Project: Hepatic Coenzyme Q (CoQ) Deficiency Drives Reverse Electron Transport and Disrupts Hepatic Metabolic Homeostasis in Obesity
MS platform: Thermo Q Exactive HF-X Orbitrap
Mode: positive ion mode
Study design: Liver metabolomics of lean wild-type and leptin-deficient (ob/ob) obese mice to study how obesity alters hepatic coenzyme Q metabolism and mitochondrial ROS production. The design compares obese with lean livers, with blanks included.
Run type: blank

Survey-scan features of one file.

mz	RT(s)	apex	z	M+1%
223.009	357	2.9e4	-	-
154.134	357	2.9e4	-	-
140.033	357	2.8e4	-	-
141.984	357	2.6e4	-	-
199.993	357	2.5e4	-	-
257.960	357	2.4e4	-	-
364.979	357	1.4e4	-	-
78.956	357	1.3e4	-	-
292.986	357	1.3e4	-	-
154.977	357	1.3e4	-	-
394.886	357	1.2e4	-	-
202.019	357	1.1e4	-	-
239.082	357	9.7e3	-	-
139.972	358	3.5e4	-	-
187.945	358	2.2e4	-	-
484.925	358	1.7e4	-	-
301.950	358	1.6e4	-	-
238.192	358	1.4e4	-	-
342.961	358	1.3e4	-	-
200.043	358	1.3e4	-	-
155.070	358	1.2e4	-	-
282.014	358	1.1e4	-	-
111.922	358	1.1e4	-	-
144.033	358	9.9e3	-	-
202.982	358	9.9e3	-	-
94.066	358	9.1e3	-	-
200.005	359	2.8e4	-	-
281.921	359	1.4e4	-	-
156.139	359	1.1e4	-	-
256.926	362	1.4e4	-	-
322.898	362	1.1e4	-	-
284.868	362	8.9e3	-	-
321.952	363	2.5e4	-	-
138.993	363	1.6e4	-	-
486.838	363	1.4e4	-	-
140.107	363	1.1e4	-	-
139.963	363	1.1e4	-	-
421.974	363	1.1e4	-	-
252.929	363	9.1e3	-	-
130.933	365	2.6e4	-	-
